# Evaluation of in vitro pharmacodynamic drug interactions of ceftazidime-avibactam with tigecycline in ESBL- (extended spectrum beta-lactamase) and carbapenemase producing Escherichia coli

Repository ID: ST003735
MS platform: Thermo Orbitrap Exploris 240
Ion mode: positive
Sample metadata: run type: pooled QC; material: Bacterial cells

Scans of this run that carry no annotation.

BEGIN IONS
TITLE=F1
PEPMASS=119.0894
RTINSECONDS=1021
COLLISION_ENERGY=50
56.0494 17
61.1665 13
61.2918 13
72.0808 30
73.0840 100
END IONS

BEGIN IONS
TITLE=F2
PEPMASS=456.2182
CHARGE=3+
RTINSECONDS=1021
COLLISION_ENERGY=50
143.1169 33
202.0235 28
228.4215 100
351.5221 27
END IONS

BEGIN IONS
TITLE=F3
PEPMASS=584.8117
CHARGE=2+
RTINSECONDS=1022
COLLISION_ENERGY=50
211.5945 29
228.4000 88
228.4321 100
411.7599 27
584.8129 70
END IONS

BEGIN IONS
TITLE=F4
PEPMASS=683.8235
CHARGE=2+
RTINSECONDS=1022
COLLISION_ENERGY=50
143.1169 98
168.5735 45
228.4201 100
250.0358 52
485.7475 84
517.7474 55
573.2900 96
616.9682 54
END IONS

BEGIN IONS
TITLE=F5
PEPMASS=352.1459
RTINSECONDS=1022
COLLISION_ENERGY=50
70.0650 100
225.0851 80
280.1650 95
286.1620 71
END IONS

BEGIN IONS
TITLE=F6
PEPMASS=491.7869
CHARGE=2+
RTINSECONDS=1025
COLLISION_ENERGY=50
110.0715 30
128.9692 6
164.1293 6
176.1194 10
197.1290 14
228.3925 11
228.4239 100
355.2216 8
END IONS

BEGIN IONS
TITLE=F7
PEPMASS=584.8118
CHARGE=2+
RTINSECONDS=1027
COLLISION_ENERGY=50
205.7703 30
228.4279 100
309.1827 32
584.8107 66
627.2197 31
1095.5852 30
END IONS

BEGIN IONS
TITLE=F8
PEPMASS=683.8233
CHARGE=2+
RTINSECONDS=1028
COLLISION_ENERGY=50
157.8932 19
228.4053 100
228.4358 41
517.7474 20
573.2864 28
872.5955 27
1044.3988 20
END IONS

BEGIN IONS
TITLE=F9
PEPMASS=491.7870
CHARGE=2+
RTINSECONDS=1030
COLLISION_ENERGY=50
110.0713 75
114.6076 27
123.4150 26
176.1191 38
197.1282 39
228.4013 100
228.4341 92
369.2144 38
412.2665 35
491.7803 26
END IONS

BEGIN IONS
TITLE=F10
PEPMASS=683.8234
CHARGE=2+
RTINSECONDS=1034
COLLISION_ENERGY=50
186.1533 40
227.9767 39
228.0800 38
228.4137 100
665.2393 43
END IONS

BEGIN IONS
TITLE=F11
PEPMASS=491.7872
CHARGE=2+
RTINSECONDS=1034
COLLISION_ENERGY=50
110.0719 33
127.7813 18
136.0516 17
142.1445 15
147.7616 17
152.4907 20
163.4337 16
222.5221 19
228.4061 100
228.4370 31
235.5918 19
337.0530 18
369.2208 33
376.1321 16
411.7650 23
447.8744 15
795.4414 17
796.3719 18
END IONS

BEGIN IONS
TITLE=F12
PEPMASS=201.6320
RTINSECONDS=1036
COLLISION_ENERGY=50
60.0556 22
70.0651 100
94.9730 10
115.8947 10
END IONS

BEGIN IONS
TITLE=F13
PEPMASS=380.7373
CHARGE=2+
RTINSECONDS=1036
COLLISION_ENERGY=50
82.8714 12
84.0807 60
92.3146 11
129.1024 26
198.7510 11
228.4230 100
269.1173 14
448.1903 12
END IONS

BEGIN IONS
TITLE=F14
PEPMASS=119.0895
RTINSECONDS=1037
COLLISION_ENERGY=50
53.8666 16
56.0575 29
72.0807 19
73.0839 100
90.5725 16
END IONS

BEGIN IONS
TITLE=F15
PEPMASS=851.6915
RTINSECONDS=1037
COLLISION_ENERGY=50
99.9174 22
134.5772 24
158.3803 21
215.5503 24
228.3224 25
228.3668 39
228.3857 56
228.4343 100
272.2440 24
367.5692 20
END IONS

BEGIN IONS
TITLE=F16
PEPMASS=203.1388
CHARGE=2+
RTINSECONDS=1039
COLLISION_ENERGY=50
50.0449 13
50.9856 14
53.4693 15
78.2989 13
84.0804 83
84.5374 15
86.0963 100
90.0635 13
96.9269 16
109.5043 16
132.1022 23
228.3989 32
228.4303 74
250.9430 13
END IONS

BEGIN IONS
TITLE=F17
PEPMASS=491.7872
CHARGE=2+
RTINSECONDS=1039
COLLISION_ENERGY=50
110.0717 63
154.0505 42
174.5243 48
220.4061 47
228.4178 100
249.1101 56
314.0840 46
411.7625 56
768.6896 48
END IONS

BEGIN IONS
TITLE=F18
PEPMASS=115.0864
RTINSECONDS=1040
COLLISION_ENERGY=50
70.0650 100
97.0760 3
115.0863 11
END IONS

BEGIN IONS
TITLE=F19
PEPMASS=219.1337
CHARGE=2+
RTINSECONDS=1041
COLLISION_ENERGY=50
56.0494 18
60.0443 77
62.9064 10
72.0806 50
74.0600 100
79.3724 11
84.0807 34
86.0963 72
92.3224 12
107.7966 12
118.0862 14
132.1017 23
139.6795 10
156.1172 11
180.9363 11
228.4009 15
228.4278 21
228.6350 10
END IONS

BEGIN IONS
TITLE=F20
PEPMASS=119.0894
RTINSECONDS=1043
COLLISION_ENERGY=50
56.0496 17
56.0573 23
72.0808 32
73.0839 100
END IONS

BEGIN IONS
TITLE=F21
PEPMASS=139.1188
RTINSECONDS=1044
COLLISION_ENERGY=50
70.0652 45
92.1100 100
111.0916 26
139.1224 26
END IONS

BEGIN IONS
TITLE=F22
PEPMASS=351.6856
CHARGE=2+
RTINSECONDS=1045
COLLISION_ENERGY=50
86.0600 60
198.3716 18
228.4019 100
228.4340 87
527.7087 18
573.0485 17
587.1722 20
END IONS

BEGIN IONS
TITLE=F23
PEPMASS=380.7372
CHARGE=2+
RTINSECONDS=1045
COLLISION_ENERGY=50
84.0809 100
113.0179 20
115.1582 18
129.1023 33
228.4161 70
345.4643 22
441.9286 20
END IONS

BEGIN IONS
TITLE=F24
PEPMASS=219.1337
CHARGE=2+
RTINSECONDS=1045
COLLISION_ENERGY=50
53.1544 6
54.5567 7
56.0495 11
60.0443 48
72.0808 23
74.0600 64
84.0808 100
86.0964 48
86.5758 8
118.0863 15
129.1026 7
132.1021 12
136.0760 8
136.1978 7
173.1289 14
228.4301 18
337.3264 7
END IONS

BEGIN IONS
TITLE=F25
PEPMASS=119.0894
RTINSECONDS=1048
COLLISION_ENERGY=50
56.0574 33
62.2211 21
72.0808 50
73.0839 100
92.5995 22
END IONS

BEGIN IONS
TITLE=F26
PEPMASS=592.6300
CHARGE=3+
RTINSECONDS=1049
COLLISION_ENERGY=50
160.5398 15
228.4177 100
265.0943 16
279.4508 19
430.4999 16
569.2692 23
601.3726 15
722.7098 16
771.1540 15
1127.8381 17
1449.2383 18
END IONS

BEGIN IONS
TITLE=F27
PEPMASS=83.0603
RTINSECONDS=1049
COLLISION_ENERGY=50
42.0338 25
83.0603 100
END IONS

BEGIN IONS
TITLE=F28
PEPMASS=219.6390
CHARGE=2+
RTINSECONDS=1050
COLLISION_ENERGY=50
56.0495 8
60.0445 9
67.0543 4
72.0809 3
74.0599 12
84.0807 100
84.4904 2
85.0840 3
86.0965 8
91.0543 4
107.0489 4
118.0872 3
119.0484 4
129.1018 5
132.1019 3
136.0756 14
147.1137 3
228.4263 5
END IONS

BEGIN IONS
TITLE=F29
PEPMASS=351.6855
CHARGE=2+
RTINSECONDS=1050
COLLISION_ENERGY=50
86.0600 53
97.7532 20
184.5775 19
186.0383 22
187.0217 18
228.3982 36
228.4289 100
579.3066 20
END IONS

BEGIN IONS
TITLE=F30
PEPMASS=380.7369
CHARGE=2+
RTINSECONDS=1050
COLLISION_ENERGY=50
84.0806 100
129.1032 28
129.1591 18
139.7369 16
194.9886 16
228.4023 31
228.4313 35
END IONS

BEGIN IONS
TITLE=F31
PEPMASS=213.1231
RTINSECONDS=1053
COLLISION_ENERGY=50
58.0652 86
69.0064 48
72.0807 100
84.0451 57
86.0961 52
90.1158 45
100.0394 78
139.1227 84
154.9911 45
213.1248 75
END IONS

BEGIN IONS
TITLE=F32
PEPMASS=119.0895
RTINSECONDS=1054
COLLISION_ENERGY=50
56.0576 21
72.0804 17
73.0839 100
74.0599 18
END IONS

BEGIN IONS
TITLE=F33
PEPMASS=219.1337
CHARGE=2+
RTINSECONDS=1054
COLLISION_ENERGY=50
56.0494 7
60.0444 13
67.0087 3
72.0808 9
74.0602 15
84.0807 100
86.0966 14
88.0969 3
110.5705 4
119.0487 5
119.6100 3
129.1036 5
132.1020 4
136.0759 14
228.4056 7
228.4309 4
241.6663 4
337.9984 3
END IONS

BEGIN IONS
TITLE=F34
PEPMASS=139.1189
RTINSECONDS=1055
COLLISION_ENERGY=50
70.0650 46
77.9479 22
79.9847 26
92.1104 100
139.1228 32
END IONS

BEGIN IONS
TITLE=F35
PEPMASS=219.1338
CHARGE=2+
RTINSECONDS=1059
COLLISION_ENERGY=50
56.0495 19
60.0444 66
63.7130 13
72.0808 53
74.0600 100
84.0805 62
86.0963 83
91.3106 10
100.4241 10
104.9256 10
132.1015 24
228.4144 32
END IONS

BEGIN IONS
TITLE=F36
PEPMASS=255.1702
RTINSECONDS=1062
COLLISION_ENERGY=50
69.0704 36
70.0652 100
86.0964 77
95.9773 36
124.0402 36
126.0558 43
255.1701 47
END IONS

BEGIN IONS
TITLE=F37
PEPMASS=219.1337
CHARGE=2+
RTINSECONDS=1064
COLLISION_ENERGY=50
51.0071 10
56.0495 20
57.0072 11
60.0443 65
72.0807 43
74.0600 100
84.0808 50
86.0960 72
132.1024 32
173.1292 17
228.3936 14
228.4241 99
261.4801 13
385.7144 12
END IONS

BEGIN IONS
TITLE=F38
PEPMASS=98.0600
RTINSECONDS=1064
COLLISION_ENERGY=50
70.0651 100
98.0600 46
END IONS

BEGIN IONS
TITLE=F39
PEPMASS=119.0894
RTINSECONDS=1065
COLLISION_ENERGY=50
56.0493 25
56.0579 29
72.0809 39
73.0841 100
74.0602 28
END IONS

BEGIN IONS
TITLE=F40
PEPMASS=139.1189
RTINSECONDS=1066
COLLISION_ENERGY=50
70.0652 40
92.1104 100
100.0776 30
END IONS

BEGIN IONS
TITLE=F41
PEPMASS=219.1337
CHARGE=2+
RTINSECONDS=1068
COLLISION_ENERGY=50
50.6616 11
52.0962 13
56.0498 14
60.0444 55
71.0236 11
72.0809 52
74.0598 73
77.9891 11
84.0809 29
86.0964 74
132.1016 26
139.5834 11
178.5704 11
228.4172 100
361.0175 10
375.4245 10
409.6118 10
413.0303 11
END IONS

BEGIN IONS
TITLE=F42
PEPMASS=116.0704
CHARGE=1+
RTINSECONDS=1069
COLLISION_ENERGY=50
70.0650 100
116.0705 21
END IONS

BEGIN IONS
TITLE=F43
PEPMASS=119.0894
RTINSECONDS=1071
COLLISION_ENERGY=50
56.0495 18
73.0839 100
77.9724 19
119.0902 19
END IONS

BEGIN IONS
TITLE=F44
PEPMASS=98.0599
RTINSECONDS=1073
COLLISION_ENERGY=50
70.0651 100
98.0601 56
END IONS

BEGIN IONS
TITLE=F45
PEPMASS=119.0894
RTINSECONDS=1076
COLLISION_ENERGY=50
72.0807 29
73.0839 100
103.0545 18
119.0888 20
END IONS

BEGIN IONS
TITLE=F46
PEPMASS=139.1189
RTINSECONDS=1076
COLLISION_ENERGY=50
70.0650 44
92.1104 100
139.1222 57
END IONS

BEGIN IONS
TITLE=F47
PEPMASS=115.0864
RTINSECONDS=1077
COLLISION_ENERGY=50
70.0650 100
115.0863 10
END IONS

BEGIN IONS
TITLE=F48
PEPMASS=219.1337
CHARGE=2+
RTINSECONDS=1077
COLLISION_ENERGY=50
54.6365 12
56.0494 21
60.0443 72
70.6641 15
72.0808 59
74.0599 100
83.3511 14
86.0962 92
100.5421 13
132.1015 24
184.1628 13
224.7514 14
228.4076 43
349.4616 12
END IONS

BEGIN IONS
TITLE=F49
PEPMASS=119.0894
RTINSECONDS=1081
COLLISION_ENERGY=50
58.5512 25
72.0804 39
73.0841 100
103.0547 27
109.1873 22
END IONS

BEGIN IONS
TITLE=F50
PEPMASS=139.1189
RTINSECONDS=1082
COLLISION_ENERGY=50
56.0592 32
70.0653 69
92.1103 100
END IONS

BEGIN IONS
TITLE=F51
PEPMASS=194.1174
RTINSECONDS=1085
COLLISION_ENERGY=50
49.3639 42
56.8635 42
70.6593 40
135.0442 100
148.1118 47
END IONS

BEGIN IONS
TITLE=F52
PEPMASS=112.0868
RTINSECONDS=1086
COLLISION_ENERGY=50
70.0652 23
75.0340 15
84.0807 37
95.0603 100
112.0872 65
END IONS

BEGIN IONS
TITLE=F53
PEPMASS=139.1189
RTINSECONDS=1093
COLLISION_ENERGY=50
70.0649 41
92.1104 100
139.1226 59
END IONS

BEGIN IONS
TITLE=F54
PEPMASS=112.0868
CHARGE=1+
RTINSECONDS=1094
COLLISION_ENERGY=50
61.0906 15
70.0651 39
84.0808 46
95.0605 100
112.0867 85
END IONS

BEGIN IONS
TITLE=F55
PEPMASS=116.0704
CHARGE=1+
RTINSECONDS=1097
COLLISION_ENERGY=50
70.0650 100
116.0705 22
END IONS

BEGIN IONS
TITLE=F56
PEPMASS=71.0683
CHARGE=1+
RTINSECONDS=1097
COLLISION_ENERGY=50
60.5126 5
71.0684 100
END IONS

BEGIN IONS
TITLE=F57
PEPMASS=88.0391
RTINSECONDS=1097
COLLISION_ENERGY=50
42.0338 100
70.0649 45
71.0854 48
88.0395 58
END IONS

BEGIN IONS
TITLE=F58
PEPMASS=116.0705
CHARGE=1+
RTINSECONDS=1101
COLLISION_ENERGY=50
70.0650 100
116.0705 23
END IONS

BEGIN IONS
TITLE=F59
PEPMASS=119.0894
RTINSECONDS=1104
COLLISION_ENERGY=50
40.4421 21
72.0810 34
73.0838 100
105.3901 21
END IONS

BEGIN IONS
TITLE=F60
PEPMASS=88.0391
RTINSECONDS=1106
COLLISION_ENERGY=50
42.0338 100
46.0651 24
67.0816 22
88.0398 31
END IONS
